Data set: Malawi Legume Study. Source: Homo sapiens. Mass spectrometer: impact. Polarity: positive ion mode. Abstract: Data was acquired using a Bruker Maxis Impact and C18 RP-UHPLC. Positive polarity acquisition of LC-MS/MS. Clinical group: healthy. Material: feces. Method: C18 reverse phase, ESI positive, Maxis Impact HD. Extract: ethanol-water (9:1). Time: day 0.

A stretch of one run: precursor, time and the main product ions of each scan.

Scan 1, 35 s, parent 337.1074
129.0508:6 138.0371:6 158.0821:9 159.0094:7 167.9707:6 171.0509:6 198.0621:5 207.0883:6 210.0651:6 215.1278:6 239.0258:6 240.1069:7 245.9168:6 249.8859:9 252.9671:6 255.0938:7 273.1322:8 293.1553:5 297.3657:6 310.9135:6 312.9952:5 316.9866:6 319.1338:8 320.1239:6 328.1823:5 332.1463:8 335.2739:6 337.1041:100

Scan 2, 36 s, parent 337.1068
117.0410:5 137.0591:8 140.0669:8 147.0885:4 153.0677:6 155.0856:7 156.0743:13 158.0122:5 162.0569:10 190.1071:7 193.0179:7 205.0967:8 212.0435:7 236.1488:6 240.0510:5 244.0653:5 245.0084:5 249.1377:7 265.8468:7 267.0284:6 277.1462:8 290.0145:4 308.8886:5 308.9922:6 313.0775:5 314.1531:5 322.2475:4 337.1067:100

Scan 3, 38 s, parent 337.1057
84.0801:6 87.0385:6 110.0718:14 117.9959:5 157.0857:5 167.0348:11 167.0885:5 188.0650:11 191.0501:8 194.9882:5 213.0838:8 219.0219:5 232.1101:5 236.0801:6 247.1784:7 260.1494:5 261.0652:7 265.0173:5 275.0597:7 280.1851:10 289.9693:10 293.9403:8 308.8880:5 318.0747:6 331.0046:7 331.2228:5 332.2184:15 337.1060:100

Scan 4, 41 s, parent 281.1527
97.1042:5 110.0731:5 116.0500:5 116.0760:6 120.9812:5 121.0224:5 124.0453:7 127.0683:5 135.1154:6 147.0471:5 152.1237:5 153.0555:11 155.0138:5 176.0738:6 185.1262:5 202.0985:5 220.1528:5 224.0246:7 232.0464:6 235.1483:12 236.1413:8 253.0397:6 266.1405:9 274.9156:6 275.9451:5 279.1015:7 279.1947:5 281.1507:100

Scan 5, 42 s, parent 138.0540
78.0046:7 80.9442:6 91.0535:8 94.0645:9 107.0247:6 107.0509:10 135.0322:7 138.0539:100

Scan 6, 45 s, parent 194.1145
115.0547:27 121.0251:23 125.0584:18 135.0450:100 136.0374:19 150.0538:19 153.0335:20 163.1302:13 165.0179:18 166.0069:24 169.9827:30 170.9776:33 178.0820:23 179.0704:17 181.1123:17

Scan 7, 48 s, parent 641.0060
119.0713:23 178.0542:30 236.1159:28 266.0061:19 271.9744:20 289.1323:20 293.0083:20 320.8698:31 331.9632:19 334.0574:21 372.0596:23 405.2109:19 414.9716:18 416.9023:32 420.8542:21 428.8762:21 447.9874:23 465.0656:21 484.5757:36 489.1384:42 511.7090:26 518.0203:23 539.6361:19 541.1760:19 557.0875:39 564.0450:23 583.0303:23 602.0195:100

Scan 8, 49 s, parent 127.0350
82.0362:11 83.0846:11 84.9601:63 102.9746:12 105.0669:12 127.0370:100

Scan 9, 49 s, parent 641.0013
167.0164:36 173.0989:42 204.9748:29 266.9232:29 296.9322:65 351.8484:42 361.1631:29 371.1031:28 376.8607:36 377.1717:43 387.2178:32 388.9733:36 394.9627:32 418.4879:39 440.4962:38 456.9325:33 465.1906:32 465.9414:29 468.0457:30 528.9543:30 553.8756:57 565.0335:35 567.0597:30 582.0058:46 598.7821:38 605.2689:46 612.9699:28 641.0037:100

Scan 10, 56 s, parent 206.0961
117.0573:4 118.0660:7 132.0779:7 143.0725:5 144.0490:2 144.0795:10 146.0593:34 147.0634:8 152.9341:2 159.0921:9 170.0624:5 188.0700:100 189.0743:9 206.0974:3

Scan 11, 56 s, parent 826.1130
146.0650:9 188.0753:35 203.0476:9 205.0975:20 207.9783:10 225.0349:8 245.9408:8 292.6861:8 304.9503:8 334.9863:10 352.0177:8 352.9027:10 379.1087:9 389.9310:8 455.4322:9 493.6689:9 505.1723:15 558.0159:10 574.8132:8 576.2731:8 588.9702:10 602.9541:9 622.0266:100 635.3127:9 638.5154:12 640.1374:11 641.0032:11 685.0049:9

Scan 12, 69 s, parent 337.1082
140.9524:7 163.0558:6 182.0785:4 184.0410:6 187.1471:5 190.0518:4 196.9502:11 205.0700:4 206.0135:5 216.0466:7 233.1430:5 237.1226:6 287.0505:5 306.9559:5 313.1048:5 313.2091:4 331.2037:4 333.1467:6 337.1054:100

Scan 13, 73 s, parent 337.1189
107.0490:69 124.9976:86 146.0613:59 149.0945:69 165.0567:86 178.0414:59 182.9746:83 194.8923:79 195.0785:59 210.9100:100 216.9552:66 219.0130:62 221.0491:76 237.2182:62 239.2428:79 243.1192:59 243.9205:83 265.9431:66 268.9431:76 313.9746:97 328.9699:55 331.1962:86

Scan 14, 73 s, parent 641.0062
199.0720:38 229.0342:42 260.8920:45 261.0322:39 290.0913:50 307.0468:26 310.9058:33 311.9673:47 334.9495:32 340.7746:38 378.8339:42 407.9204:32 426.8297:38 435.9793:33 443.0886:41 459.9179:48 483.4281:26 488.8277:32 488.8934:33 542.9843:27 548.0991:27 562.0040:35 582.0134:33 598.0704:39 602.0153:100 617.7940:29 621.9949:39 641.0007:83

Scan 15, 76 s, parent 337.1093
110.0622:68 120.0793:68 130.0725:93 142.1699:100 163.0091:41 181.0494:44 182.0935:41 182.9274:44 182.9894:41 228.9096:76 238.0312:49 244.0466:63 274.1356:73 277.9512:66 290.0366:51 297.9826:49 299.0488:71 313.8931:63 314.8690:56 318.2712:61 328.3948:51 332.9256:78 335.1206:51 335.1598:39

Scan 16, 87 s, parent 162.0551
111.0196:9 123.0429:6 125.0311:10 128.0238:9 131.0235:9 134.0581:11 138.0249:6 139.1139:6 144.0451:13 162.0565:100

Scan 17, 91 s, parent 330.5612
134.0593:6 144.0444:6 148.0370:5 162.0549:100 163.0570:5 190.0521:16 192.0320:7 193.0412:5 195.9553:6 208.0605:67 210.0467:20 217.9801:5 224.0453:6 226.0519:8 228.0527:7 229.0621:5 236.0428:6 237.0253:7 238.0339:18 245.0079:5 246.0065:8 254.0347:14 256.0502:14 264.0165:21 282.0285:49 300.0424:27 304.9810:6 306.0118:5

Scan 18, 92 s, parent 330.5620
134.0601:8 135.0629:4 135.0966:6 144.0423:10 147.0083:6 162.0561:100 163.0580:10 179.9983:5 183.0371:6 187.1043:5 190.0512:19 191.0517:5 202.0203:15 208.0634:24 209.9999:4 210.0435:7 220.0305:5 228.0562:6 232.0709:4 238.0374:6 245.0464:5 254.0360:8 256.0464:6 264.0215:16 282.0319:55 283.0313:4 300.0392:10 318.0007:5

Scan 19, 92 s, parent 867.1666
192.0312:6 202.0161:14 220.0237:6 241.0710:5 246.0121:12 264.0173:30 266.0266:4 282.0285:36 283.0325:12 286.0179:7 300.0374:7 413.4051:4 449.0216:5 450.9578:4 453.0576:100 454.0617:25 471.0658:39 472.0756:12 518.1450:5 556.9750:6 558.6933:4 597.3251:4 660.1234:44 661.1022:12 661.1436:10 662.1177:6 671.4552:4 719.2223:4

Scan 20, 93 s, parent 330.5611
86.0965:3 134.0650:3 144.0414:4 162.0561:100 163.0588:12 171.0008:3 187.1433:3 190.0479:16 192.0377:7 202.0197:10 208.0210:6 208.0633:24 210.0463:12 220.0343:8 228.0544:7 230.0402:3 236.0213:8 238.0384:19 254.0318:10 256.0492:9 264.0207:23 265.0241:7 282.0252:42 284.0246:3 294.9984:5 300.0437:15 303.1857:3 315.0637:3

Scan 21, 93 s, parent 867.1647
137.1280:4 190.0569:5 202.0163:6 218.0134:10 238.0423:5 246.0069:12 264.0183:23 282.0309:61 283.0316:11 284.0567:4 286.0215:6 300.0429:7 449.5211:5 453.0616:100 454.0656:29 455.0612:9 471.0731:56 472.0789:10 473.0311:6 520.4749:5 593.3626:4 611.9750:4 615.5092:5 644.0149:5 660.1122:36 661.1117:11 662.1198:6 699.0398:5

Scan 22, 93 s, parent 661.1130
162.0544:14 163.0570:4 172.0102:4 202.0182:4 208.0610:12 209.0646:8 220.0261:5 238.0389:7 254.0325:4 256.0465:5 264.0187:31 265.0172:6 273.0274:11 282.0298:61 283.0314:9 286.0220:4 300.0369:10 359.0497:4 368.0503:5 452.9626:5 453.0626:100 453.5565:8 454.0686:19 456.0604:4 471.0706:36 472.0663:5 472.5324:7 509.0150:9

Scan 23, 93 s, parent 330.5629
134.0631:4 137.1123:4 149.0352:8 149.0621:10 162.0549:100 163.0595:12 171.1105:4 190.0492:22 194.0234:4 202.0188:8 208.0601:66 210.0461:7 218.0410:5 220.0212:7 227.0305:6 228.0552:7 236.0257:6 238.0385:18 239.1224:4 246.0130:6 256.0487:22 264.0201:24 265.0263:6 282.0291:82 283.0414:10 286.1868:5 300.0392:10 305.0503:6

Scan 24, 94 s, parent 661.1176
162.0537:7 194.0510:3 202.0207:4 208.0582:18 209.0636:8 220.0263:6 230.0447:3 238.0412:5 246.0097:10 252.0219:7 256.0490:9 264.0206:28 273.0251:8 281.9942:6 282.0283:52 283.0315:8 300.0398:7 352.7388:4 359.0413:15 368.0567:7 453.0050:7 453.0629:100 454.0621:15 454.5522:4 455.0707:7 456.1109:4 471.0692:41 472.0800:7

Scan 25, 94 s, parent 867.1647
162.0593:4 202.0231:3 208.0625:4 236.0200:4 238.0382:5 246.8700:3 247.0116:6 256.0238:4 264.0194:8 265.0246:5 282.0298:73 283.0095:3 300.0373:16 440.9939:3 451.4616:3 453.0597:100 453.3855:3 454.0641:18 455.0714:12 457.0454:5 471.0690:40 472.0656:10 527.0297:3 582.2653:3 660.1124:27 661.1179:13 662.1248:4 744.1089:4

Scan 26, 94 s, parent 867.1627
220.0243:6 238.0379:7 246.0091:6 256.0558:6 264.0159:25 281.0804:4 282.0270:31 283.0316:6 300.0368:13 446.0674:4 451.0442:7 453.0617:100 454.0614:19 455.0704:3 457.0631:5 460.5036:4 471.0757:33 472.0754:8 484.5053:4 509.9608:6 577.0655:3 578.2941:4 579.6743:4 606.5309:5 660.1149:27 661.1143:9 664.0244:4 756.9813:4

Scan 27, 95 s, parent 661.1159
162.0557:21 174.0239:4 184.0085:5 192.0332:4 202.0202:4 208.0586:9 210.0476:7 220.0278:10 246.0108:23 252.0248:10 256.0494:10 264.0175:26 265.0228:6 273.0259:5 282.0286:58 283.0363:10 300.0288:7 359.0457:9 453.0007:5 453.0636:100 454.0654:25 455.0798:4 457.0848:5 463.0119:4 471.0697:24 472.0807:9 494.0772:4 509.0218:5

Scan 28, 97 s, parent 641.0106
187.9494:26 202.0137:27 282.0316:38 289.9419:28 303.1857:34 310.0055:24 327.9011:33 350.9438:29 359.2179:30 402.9862:31 410.9918:24 417.9286:33 431.8827:26 435.0082:37 435.1270:43 435.9796:24 439.9658:23 453.0724:24 457.0861:23 467.0014:30 479.9849:33 481.0477:30 515.0932:38 551.1142:33 557.5306:28 561.5062:28 602.0230:100 638.3102:40

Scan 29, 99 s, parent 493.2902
84.0806:32 155.1167:38 185.1459:29 198.1613:36 206.9872:30 212.1723:26 238.0429:26 238.1546:26 264.0166:100 265.0904:32 268.0509:32 283.0652:30 300.0189:31 320.9866:35 339.9545:35 350.0504:46 393.4237:29 400.4915:34 418.0121:41 419.1887:32 436.2146:30 441.9354:43 457.8764:31 464.2526:40 466.0007:32 471.1939:32 472.9986:32 484.0773:30

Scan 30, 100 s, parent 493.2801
112.1063:5 152.1050:8 155.1218:5 191.0858:6 198.1622:5 199.1626:5 204.9806:9 212.1776:5 237.0961:5 247.0779:6 250.9462:8 251.0597:6 273.9062:5 307.9232:7 342.9608:6 348.9951:6 379.1419:6 384.3849:6 394.1795:8 417.4630:5 419.1958:6 437.4831:9 448.4951:6 469.0170:6 469.1755:8 476.2580:7 477.2625:5 493.2834:100

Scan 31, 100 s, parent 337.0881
100.0702:49 101.0812:46 117.0977:48 149.0632:36 156.1099:33 175.1216:26 176.9765:36 206.1168:100 211.0939:30 238.0420:39 248.2532:38 266.9330:56 276.9768:31 282.0362:79 295.1766:26 297.9587:30 313.1976:33 316.0466:39 318.0805:49 318.1881:51 319.2061:67 320.1862:48 329.9204:30 330.2079:38

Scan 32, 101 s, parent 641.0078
170.0365:22 205.9662:24 302.0509:31 311.9307:16 334.0215:32 338.9049:16 339.2124:33 346.2858:17 410.0059:28 414.9443:22 420.4510:21 440.9994:37 452.7528:26 454.8086:22 457.9376:21 472.0275:22 485.1764:21 518.0125:16 518.2968:22 525.1207:20 561.8603:21 574.5152:21 584.6258:16 602.0204:56 602.9373:20 617.9688:18 637.9723:19 641.0009:100

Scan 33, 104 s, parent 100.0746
88.0196:19 96.0084:8 100.0749:100

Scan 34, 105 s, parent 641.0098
119.0628:17 206.1227:27 219.9830:20 227.9504:22 235.9516:18 291.9363:16 292.9922:21 301.0109:20 304.9289:23 318.9625:31 327.1394:15 331.9639:24 336.1320:15 337.0993:24 385.1321:16 403.4336:24 477.1430:15 487.4781:20 530.1354:19 540.0079:15 541.9818:17 572.1963:27 586.0667:17 602.0284:49 604.0213:16 628.9189:17 638.8181:25 641.0107:100

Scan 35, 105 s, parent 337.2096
137.0552:50 149.0556:81 171.1495:61 174.0228:47 184.0912:81 185.0836:58 196.9074:75 205.0762:69 206.1222:100 207.0271:72 209.0668:64 224.8803:53 230.1281:64 231.0863:44 234.1262:50 243.0162:78 252.9217:81 258.0838:69 284.0492:53 289.0199:50 291.0337:47 319.0682:53 330.9163:75 331.2263:97

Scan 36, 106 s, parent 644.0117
245.1325:2 290.9198:2 307.9544:3 364.1346:2 386.8828:4 393.9788:3 398.4637:2 399.9255:2 409.2655:2 429.2348:2 498.0165:2 510.1305:2 538.9630:2 539.5678:2 539.9837:2 544.4667:3 559.4709:2 567.4270:2 586.8033:2 598.9538:3 602.0187:4 611.0086:3 616.1495:2 622.0184:2 637.9604:3 641.0001:12 641.4996:4 644.0082:100

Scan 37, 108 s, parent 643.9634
81.9668:22 188.0467:30 221.9428:23 231.2225:14 246.9205:23 285.0186:17 290.9067:14 293.8575:17 306.9733:17 308.1402:19 318.0532:17 337.2125:15 339.0444:15 418.8654:18 420.0280:23 483.0019:15 486.6586:21 495.1483:19 508.7522:23 511.8916:24 528.9616:15 550.8468:21 592.5223:24 597.4829:23 602.0253:77 622.0316:15 627.0214:25 641.0002:100

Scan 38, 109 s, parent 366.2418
121.1082:5 137.0589:19 163.0504:5 171.1490:5 174.9902:5 179.0653:8 217.9893:5 236.1277:34 237.1317:8 253.0278:6 257.9706:5 287.1884:5 290.1528:5 303.0239:5 321.9932:5 322.1353:6 333.2096:4 337.2049:10 338.2062:4 347.0444:5 347.8877:4 348.9311:5 349.1732:4 350.2279:4 359.2477:6 362.0166:6 364.1850:5 366.2411:100

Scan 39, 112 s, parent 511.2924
123.1007:7 131.0052:10 229.9620:6 235.0800:10 257.2453:7 267.0672:8 275.1321:7 277.8883:7 282.0162:7 284.9906:7 314.8770:8 318.9904:8 334.0450:10 358.1520:7 369.0193:8 398.2151:7 402.8677:8 404.8077:13 412.3843:8 412.9827:6 442.7028:8 462.9297:8 463.1024:11 467.1047:8 469.2848:6 478.0832:8 498.9922:9 511.2935:100

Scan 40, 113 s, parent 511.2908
129.1388:8 155.1147:6 187.0632:6 252.0195:5 263.9477:10 267.0623:16 291.0780:8 311.9591:8 316.9310:9 326.7894:5 346.1243:6 355.3904:5 365.9015:5 366.1406:13 377.2597:7 389.2685:5 395.1571:5 396.1827:6 419.0780:6 430.9016:7 430.9695:7 440.2011:6 443.4173:6 466.2269:8 480.4590:6 494.2652:17 495.2342:9 511.2900:100

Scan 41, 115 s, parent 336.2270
115.0800:5 116.0721:10 143.1174:13 186.9928:5 187.9913:6 206.1185:31 227.1340:7 234.1256:10 247.0088:5 251.0220:9 252.1304:9 268.0702:7 269.0174:7 288.0533:6 288.1086:7 294.9000:6 296.0111:7 303.3787:7 305.0028:7 315.0406:6 319.2053:11 319.6688:6 320.1849:7 328.1158:7 328.1588:7 334.1299:5 334.3610:12 336.2305:100

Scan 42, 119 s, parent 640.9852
164.9482:54 174.9292:82 184.1149:56 206.1177:54 214.9320:54 214.9609:80 228.9740:67 261.0317:59 290.9735:69 294.9536:56 296.9395:67 309.9485:62 321.0551:62 331.2179:54 339.2361:54 370.0503:59 404.8266:67 414.9370:54 424.8341:67 427.1101:51 451.0904:69 481.4831:54 519.9777:62 531.9725:62 561.4192:59 573.5967:85 602.0425:67 634.2426:100

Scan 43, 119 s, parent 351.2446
81.0688:7 88.0723:6 128.1079:8 137.0643:6 149.0569:9 158.1260:6 159.0556:6 161.1358:6 162.0518:10 192.0920:6 193.1044:6 206.1184:100 235.8902:10 259.1318:8 267.1713:9 278.2031:6 285.1815:7 293.1447:7 303.0599:6 303.1842:11 310.9828:6 332.2299:6 334.2144:13 337.8904:9 341.0208:8 349.0100:8 349.1866:8 351.2443:41

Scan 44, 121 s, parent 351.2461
107.0490:4 115.0405:4 121.0644:6 128.1065:6 131.0546:4 133.1205:4 145.1197:3 147.0514:4 161.0928:4 173.1373:4 190.1233:4 206.0711:6 206.1183:100 207.1212:27 211.1124:4 229.1564:5 238.0752:4 257.0894:4 285.1774:4 290.1075:4 291.2303:4 293.1635:6 310.0128:5 321.1176:4 328.9576:4 337.9958:4 349.2020:6 351.2487:39

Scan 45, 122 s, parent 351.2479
78.8718:4 107.0442:5 110.0592:3 128.1083:7 130.1276:5 149.0602:5 177.0505:4 202.1819:3 204.9704:4 206.0182:7 206.0652:3 206.1180:100 207.1196:15 220.0905:4 228.9944:5 249.1009:4 279.1899:4 281.7861:6 305.0456:6 317.1111:5 321.1968:4 323.2278:4 331.2065:4 333.2092:5 344.1653:5 348.7076:5 349.1991:10 351.2479:27

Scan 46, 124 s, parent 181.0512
84.9613:10 97.9910:11 113.9635:18 118.9422:9 123.0907:7 124.0299:7 131.9731:4 133.9759:6 134.9439:7 136.0873:6 137.0242:9 146.0253:8 149.0112:5 153.0530:7 155.0149:6 155.0402:8 157.0302:6 159.9742:9 165.0050:5 171.0571:7 176.9806:7 181.0481:100

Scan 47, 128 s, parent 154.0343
98.9868:57 100.0171:94 112.0123:94 118.0283:100 121.0322:74 122.0330:74 133.0393:69 139.0317:86 143.0289:86

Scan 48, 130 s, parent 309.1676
81.0691:8 95.0648:6 131.9880:7 144.1010:8 145.1357:8 147.0664:6 152.1085:8 161.0254:10 162.0536:7 166.0895:8 171.1151:6 175.0599:8 177.1158:10 185.0121:6 204.1139:7 225.0541:9 230.0158:7 236.0419:6 237.0535:7 249.0525:8 262.0446:8 273.0273:8 284.1260:6 299.0120:7 303.0353:6 303.1885:12 307.1381:7 309.1663:100

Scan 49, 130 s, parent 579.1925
163.0414:5 175.0109:4 202.0076:4 263.1156:4 271.0334:14 292.9594:4 293.0143:100 294.0144:20 295.0010:6 309.1744:17 312.0266:5 344.1385:5 346.1417:4 350.1462:4 374.0582:4 401.1458:4 421.0758:5 429.0005:5 445.4581:4 484.7292:4 492.2070:5 500.0288:6 519.1255:6 532.6099:5 540.0892:4 541.1865:5 555.2037:6 558.5359:10

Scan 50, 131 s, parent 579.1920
118.0923:12 126.0404:8 156.0140:8 171.0860:9 201.0700:8 271.0290:8 290.0527:7 292.0761:9 293.0149:100 293.9480:7 294.0181:11 309.1620:10 313.0182:7 313.1679:11 317.0108:9 325.0746:10 339.0733:7 341.9177:7 342.1557:7 344.1361:11 345.0126:11 365.1526:8 421.0571:8 443.9779:8 474.0774:7 476.0553:7 481.2326:11 520.1260:8

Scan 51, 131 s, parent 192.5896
84.9594:2 91.0551:3 95.0497:2 118.0652:2 128.0502:9 135.0430:5 145.0971:2 146.0602:100 146.0993:2 147.0300:2 147.0643:15 159.0309:2 161.0606:3 162.0915:3 174.0569:26 175.0594:3 181.0442:3
